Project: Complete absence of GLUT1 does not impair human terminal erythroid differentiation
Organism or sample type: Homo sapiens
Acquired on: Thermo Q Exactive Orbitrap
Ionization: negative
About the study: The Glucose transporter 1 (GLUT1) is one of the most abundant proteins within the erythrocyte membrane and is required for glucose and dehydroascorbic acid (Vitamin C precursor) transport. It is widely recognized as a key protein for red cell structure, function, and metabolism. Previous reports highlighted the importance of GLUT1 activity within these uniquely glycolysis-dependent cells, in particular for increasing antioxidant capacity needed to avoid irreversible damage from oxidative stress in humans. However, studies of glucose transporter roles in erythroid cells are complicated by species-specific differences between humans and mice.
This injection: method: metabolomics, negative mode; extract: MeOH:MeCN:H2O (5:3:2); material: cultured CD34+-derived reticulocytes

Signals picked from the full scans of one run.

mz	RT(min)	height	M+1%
745.1376	2.65	1.2e4	-
720.5378	2.65	8.7e3	-
866.5881	2.65	8.3e3	-
135.0491	2.65	7.9e3	-
152.0340	2.65	7.4e3	-
288.0723	2.65	8.7e3	-
298.0459	2.66	3.6e4	-
609.5277	2.66	3.1e4	-
92.0200	2.66	2.4e4	-
93.0173	2.66	1.4e4	-
864.5732	2.66	1.2e4	-
846.6192	2.66	7.2e3	-
90.0261	2.66	7.1e3	-
780.5185	2.66	6.4e3	-
74.9891	2.67	4.6e4	-
299.0437	2.67	3.5e4	-
821.5668	2.67	2.2e4	-
475.3908	2.67	1.6e4	-
696.4549	2.67	1.2e4	72
171.0651	2.67	9.1e3	-
331.2838	2.67	7.9e3	-
722.9726	2.67	7.8e3	-
793.5565	2.67	7.5e3	-
99.0436	2.67	6.9e3	-
837.5475	2.67	5.4e4	-
747.5173	2.67	3.7e4	-
217.8532	2.67	1.7e4	-
788.5212	2.67	1.2e4	-
672.4531	2.67	1.2e4	-
782.4975	2.67	1.2e4	-
832.5119	2.67	1.1e4	-
391.3575	2.67	1.0e4	-
393.3122	2.67	8.4e3	-
257.1391	2.67	7.8e3	-
571.5123	2.68	3.5e4	-
711.4472	2.68	2.9e4	52
161.9344	2.68	1.3e4	-
199.0967	2.68	1.1e4	-
397.2233	2.68	1.0e4	-
863.5645	2.68	1.0e4	-
212.9984	2.68	7.3e3	-
231.0869	2.68	5.6e3	-
154.9643	2.69	1.1e4	-
139.0135	2.69	8.7e3	-
729.6256	2.69	7.2e3	-
478.2934	2.69	2.1e4	-
299.2589	2.70	3.4e4	-
227.0919	2.70	6.1e3	-
187.1330	2.70	5.4e3	-
337.3113	2.71	1.3e4	-
299.0986	2.71	6.4e3	-
705.4787	2.71	9.1e3	-
825.5474	2.71	8.9e3	-
867.4665	2.71	8.0e3	-
584.3835	2.71	7.2e3	-
559.3359	2.72	2.5e4	-
508.3399	2.72	1.8e4	-
570.3678	2.72	1.2e4	-
199.1331	2.72	1.1e4	-
847.5810	2.72	9.6e3	-
255.1962	2.72	8.3e3	-
804.6116	2.72	6.5e3	-
759.6172	2.72	6.4e3	-
122.0314	2.73	1.3e4	-
433.3318	2.73	9.5e3	-
187.0601	2.73	8.1e3	-
170.0447	2.73	7.7e3	-
101.0592	2.73	6.9e3	-
94.9234	2.73	6.8e3	-
257.1027	2.73	6.5e3	-
640.2920	2.73	1.4e4	-
214.8585	2.73	6.4e3	-
571.5122	2.74	4.9e4	41
142.9235	2.74	1.4e4	-
715.6096	2.74	1.1e4	-
92.9264	2.74	1.0e4	-
126.9035	2.74	7.9e3	-
779.5601	2.74	5.2e3	-
714.5079	2.75	5.5e4	55
585.3516	2.75	4.0e4	46
685.9644	2.75	3.7e4	-
724.9878	2.75	3.4e4	74
684.4551	2.75	2.4e4	-
824.5438	2.75	2.1e4	-
671.9488	2.75	2.0e4	-
773.5328	2.75	1.8e4	-
643.5757	2.75	1.5e4	-
709.4627	2.75	1.4e4	-
739.5372	2.75	1.1e4	-
378.3035	2.75	1.1e4	-
298.0465	2.75	1.0e4	-
760.5134	2.75	9.5e3	-
298.1560	2.75	9.5e3	-
289.0867	2.75	9.1e3	-
780.5651	2.75	9.1e3	-
307.0773	2.75	7.6e3	-
419.3007	2.75	7.0e3	-
791.5992	2.75	6.3e3	-
437.3271	2.75	1.2e4	-
271.1184	2.75	8.5e3	-
102.0180	2.75	8.0e3	-
807.5863	2.75	7.7e3	-
231.0868	2.75	7.5e3	-
183.1016	2.75	6.9e3	-
136.0390	2.75	5.6e3	-
561.3331	2.76	7.6e3	-
481.3019	2.76	7.5e3	-
487.4184	2.76	6.4e3	-
125.8988	2.77	9.1e3	-
241.1077	2.77	8.5e3	-
138.8945	2.77	7.0e3	-
237.1491	2.77	5.5e3	-
381.3372	2.77	1.4e4	-
146.9646	2.77	1.0e4	-
327.2540	2.77	9.3e3	-
161.0443	2.77	8.6e3	-
131.0335	2.77	6.0e3	-
351.0723	2.78	8.0e3	-
686.4688	2.79	3.0e4	-
593.3922	2.79	8.8e3	-
145.0857	2.79	6.7e3	-
189.0578	2.79	6.7e3	-
790.5956	2.80	1.2e4	-
407.3161	2.80	3.2e4	-
522.3897	2.80	3.2e4	-
723.9803	2.80	2.5e4	-
560.3291	2.80	2.5e4	-
772.5282	2.80	2.3e4	-
764.5555	2.80	2.0e4	-
169.0647	2.80	1.2e4	-
166.0134	2.80	1.0e4	-
848.4527	2.80	9.6e3	-
705.9805	2.80	9.1e3	-
219.1020	2.80	7.7e3	-
548.4245	2.80	6.9e3	-
797.5511	2.80	5.8e3	-
271.2277	2.81	9.2e3	-
433.2626	2.81	8.2e3	-
159.0471	2.81	8.2e3	-
231.0869	2.81	6.3e3	-
709.4627	2.82	1.1e4	104
571.4363	2.82	9.8e3	-
549.3827	2.82	8.3e3	-
475.3821	2.82	2.4e4	-
547.4213	2.82	2.2e4	-
191.1067	2.82	2.1e4	-
118.0283	2.82	8.8e3	-
254.2203	2.82	8.8e3	-
754.5757	2.82	8.0e3	-
140.0339	2.82	6.3e3	-
299.1496	2.83	7.1e3	-
561.4371	2.83	6.7e3	-
124.0389	2.83	6.1e3	-
859.5356	2.84	1.7e4	-
150.0006	2.84	1.2e4	-
113.0593	2.84	1.2e4	-
282.2435	2.84	1.1e4	-
227.1646	2.84	9.9e3	-
409.2541	2.84	8.4e3	-
769.5482	2.84	8.1e3	-
462.1164	2.84	7.8e3	-
216.0541	2.84	7.5e3	-
797.5164	2.84	7.1e3	-
315.1811	2.84	5.6e3	-
183.0441	2.84	3.0e4	-
860.5436	2.84	1.8e4	-
595.3726	2.84	8.9e3	-
135.0492	2.84	8.0e3	-
536.4069	2.85	1.9e4	-
363.3270	2.85	1.8e4	-
476.3850	2.85	9.6e3	-
539.3254	2.85	8.6e3	-
593.3918	2.85	8.4e3	-
168.0291	2.85	8.2e3	-
365.0881	2.85	8.1e3	-
403.2884	2.85	7.7e3	-
155.1065	2.85	7.2e3	-
136.0390	2.85	7.0e3	-
355.2853	2.86	5.4e4	-
225.1490	2.86	1.2e4	-
509.2607	2.86	8.2e3	-
481.3320	2.86	2.2e4	-
696.4549	2.86	1.2e4	-
73.0278	2.86	1.2e4	-
593.3722	2.87	6.3e4	-
341.2695	2.87	3.5e4	-
173.0628	2.87	8.0e3	-
596.1205	2.87	7.8e3	-
229.1076	2.87	6.6e3	-
195.0442	2.88	1.4e4	-
211.1332	2.88	1.2e4	-
413.3382	2.88	5.7e4	19
416.3127	2.88	3.1e4	-
97.0643	2.88	7.5e3	-
90.0262	2.88	6.9e3	-
227.1283	2.88	6.5e3	-
138.8887	2.89	5.9e4	-
391.2903	2.89	3.6e4	-
110.9985	2.89	2.9e4	-
118.0144	2.89	2.2e4	-
